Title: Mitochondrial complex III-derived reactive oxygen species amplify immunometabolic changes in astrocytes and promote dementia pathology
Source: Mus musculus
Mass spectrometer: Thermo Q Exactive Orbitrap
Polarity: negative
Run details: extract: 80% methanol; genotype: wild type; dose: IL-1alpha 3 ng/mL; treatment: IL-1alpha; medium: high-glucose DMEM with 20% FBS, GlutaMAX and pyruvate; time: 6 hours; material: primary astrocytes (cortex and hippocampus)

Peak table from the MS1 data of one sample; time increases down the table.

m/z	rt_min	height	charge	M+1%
154.087	12.92	8.7e4	-	-
154.062	12.92	5.7e4	-	-
480.981	12.92	5.2e4	-	-
139.051	12.92	5.0e4	-	-
169.025	12.92	4.5e4	-	-
510.859	12.94	2.9e5	-	-
387.010	12.94	1.9e5	-	-
532.842	12.94	9.4e4	-	-
305.032	12.94	7.4e4	-	-
96.945	12.94	7.3e4	-	-
166.051	12.94	6.2e4	-	-
194.876	12.94	5.6e4	-	-
728.787	12.94	5.0e4	-	-
142.026	12.94	4.7e4	-	-
162.031	12.94	3.7e4	-	-
484.986	12.94	3.2e4	-	-
219.051	12.94	2.8e4	-	-
112.922	12.94	2.8e4	-	-
296.894	12.96	4.9e4	-	-
730.753	12.96	3.9e4	-	-
161.035	12.96	3.4e4	-	-
116.972	12.96	3.3e4	-	-
138.971	12.96	2.7e4	-	-
92.025	12.96	2.6e4	-	-
71.014	12.98	3.0e5	-	-
434.863	12.98	1.1e5	-	-
630.817	12.98	5.8e4	-	-
99.045	12.98	4.7e4	-	-
526.832	12.98	4.6e4	-	-
254.936	12.98	4.5e4	-	-
523.056	12.98	3.8e4	-	-
201.135	12.98	3.5e4	-	-
151.051	13.00	8.1e4	-	-
379.955	13.00	6.1e4	-	-
336.886	13.00	5.8e4	-	-
434.851	13.00	5.0e4	-	-
153.019	13.00	4.9e4	-	-
132.995	13.00	4.2e4	-	-
137.003	13.00	4.2e4	-	-
172.061	13.00	4.1e4	-	-
149.994	13.00	3.7e4	-	-
132.975	13.02	1.6e5	-	-
425.080	13.02	1.2e5	-	-
308.098	13.02	9.3e4	-	-
115.076	13.02	7.6e4	-	-
458.852	13.02	7.0e4	-	-
401.936	13.02	4.9e4	-	-
406.075	13.02	4.5e4	-	-
454.838	13.02	3.6e4	-	-
281.978	13.04	3.1e5	-	-
532.825	13.04	1.2e5	-	-
127.004	13.04	6.7e4	-	-
391.966	13.04	4.9e4	-	-
173.082	13.04	4.5e4	-	-
108.045	13.04	4.4e4	-	-
336.954	13.07	1.0e5	-	-
215.004	13.07	9.6e4	-	-
232.939	13.07	9.0e4	-	-
257.176	13.07	7.4e4	-	-
127.040	13.07	6.9e4	-	-
140.994	13.07	5.7e4	-	-
129.092	13.07	4.7e4	-	-
414.857	13.07	4.5e4	-	-
434.930	13.07	4.0e4	-	-
448.913	13.07	3.6e4	-	-
146.025	13.09	1.9e5	-	-
290.981	13.09	1.5e5	-	-
252.973	13.09	1.1e5	-	-
331.947	13.09	8.0e4	-	-
168.030	13.09	5.5e4	-	-
130.015	13.09	3.7e4	-	-
252.960	13.09	3.7e4	-	-
112.052	13.09	3.3e4	-	-
266.967	13.11	1.6e5	-	-
72.993	13.11	1.3e5	-	-
919.864	13.11	1.1e5	1	17
196.013	13.11	1.0e5	-	-
95.025	13.11	9.4e4	-	-
165.055	13.11	6.1e4	-	-
227.201	13.11	6.1e4	-	-
114.002	13.11	5.1e4	-	-
350.949	13.11	4.7e4	-	-
134.036	13.11	3.5e4	-	-
308.992	13.13	1.8e5	-	-
154.051	13.13	7.1e4	-	-
97.040	13.13	6.3e4	-	-
167.035	13.13	6.1e4	-	-
941.842	13.13	5.8e4	-	-
203.029	13.13	5.3e4	-	-
233.154	13.13	5.0e4	-	-
149.035	13.13	3.9e4	-	-
132.973	13.15	2.2e5	-	-
338.988	13.15	1.5e5	-	-
725.911	13.15	1.3e5	-	-
101.061	13.15	6.8e4	-	-
131.071	13.15	6.4e4	-	-
661.978	13.15	6.1e4	-	-
735.900	13.15	5.7e4	-	-
114.936	13.15	5.6e4	-	-
176.035	13.15	4.7e4	-	-
303.012	13.15	4.6e4	-	-
155.021	13.15	4.6e4	-	-
351.104	13.15	4.4e4	-	-
166.993	13.17	2.2e5	-	-
821.888	13.17	2.0e5	1	29
241.012	13.17	1.5e5	-	-
199.170	13.17	7.6e4	-	-
175.025	13.17	6.4e4	-	-
155.010	13.17	6.1e4	-	-
386.969	13.17	5.5e4	-	-
217.003	13.17	5.4e4	-	-
783.887	13.17	5.2e4	-	-
685.911	13.17	5.2e4	-	-
178.051	13.17	4.8e4	-	-
253.093	13.17	4.5e4	-	-
149.024	13.17	4.4e4	-	-
163.051	13.17	4.1e4	-	-
144.038	13.17	3.4e4	-	-
313.462	13.19	2.7e5	-	-
349.054	13.19	1.2e5	-	-
745.894	13.19	1.2e5	-	-
843.868	13.19	7.2e4	-	-
202.029	13.19	7.2e4	-	-
724.411	13.19	5.9e4	-	-
133.029	13.19	5.4e4	-	-
701.941	13.19	4.4e4	-	-
282.462	13.21	3.6e5	-	-
603.965	13.21	2.7e5	1	17
236.987	13.21	1.8e5	-	-
734.901	13.21	1.0e5	-	-
563.934	13.21	7.6e4	-	-
286.979	13.21	5.7e4	-	-
155.071	13.21	3.5e4	-	-
649.914	13.21	3.4e4	-	-
140.071	13.21	2.9e4	-	-
674.922	13.23	2.7e5	2	62
252.490	13.23	2.0e5	-	-
316.954	13.23	2.0e5	-	-
319.043	13.23	9.4e4	-	-
272.480	13.23	9.3e4	-	-
272.947	13.23	9.0e4	-	-
830.443	13.23	8.7e4	1	43
565.962	13.23	8.6e4	-	-
212.980	13.23	7.0e4	-	-
203.029	13.23	6.7e4	-	-
879.430	13.23	6.2e4	-	-
890.417	13.23	5.2e4	-	-
565.931	13.23	4.0e4	-	-
150.056	13.23	3.7e4	-	-
140.046	13.23	3.2e4	-	-
150.002	13.23	3.1e4	-	-
264.976	13.25	2.5e5	2	24
535.037	13.25	2.2e5	1	22
576.946	13.25	2.1e5	2	52
626.435	13.25	1.6e5	-	-
547.503	13.25	1.1e5	-	-
321.480	13.25	1.0e5	-	-
609.961	13.25	9.6e4	1	43
392.903	13.25	9.4e4	-	-
124.051	13.25	6.5e4	-	-
157.062	13.25	6.4e4	-	-
508.012	13.25	6.0e4	-	-
841.429	13.25	6.0e4	-	-
315.957	13.25	5.7e4	-	-
235.991	13.25	5.1e4	-	-
138.056	13.25	5.0e4	-	-
123.028	13.25	4.8e4	-	-
686.412	13.25	4.0e4	-	-
185.118	13.25	4.0e4	-	-
286.478	13.27	2.3e5	-	-
334.481	13.27	8.7e4	-	-
595.490	13.27	8.1e4	-	-
113.061	13.27	4.8e4	-	-
781.454	13.27	4.8e4	-	-
283.461	13.27	4.6e4	-	-
139.007	13.27	4.6e4	-	-
115.051	13.27	4.6e4	-	-
393.044	13.27	3.2e4	-	-
546.502	13.29	2.5e5	2	36
260.860	13.29	8.8e4	-	-
663.024	13.29	7.4e4	-	-
256.236	13.29	4.3e4	-	-
372.436	13.29	3.9e4	-	-
417.019	13.29	3.6e4	-	-
287.476	13.29	3.3e4	-	-
270.002	13.29	2.8e4	-	-
637.425	13.29	2.4e4	-	-
130.087	13.31	3.1e5	-	-
156.998	13.31	6.1e4	-	-
141.264	13.31	6.0e4	-	-
859.972	13.31	5.8e4	-	-
361.452	13.31	5.2e4	-	-
686.911	13.31	4.5e4	-	-
122.033	13.31	4.3e4	-	-
573.962	13.31	4.2e4	-	-
178.978	13.31	3.9e4	-	-
664.972	13.31	3.3e4	-	-
676.422	13.31	3.2e4	-	-
110.036	13.31	3.2e4	-	-
536.068	13.31	3.0e4	-	-
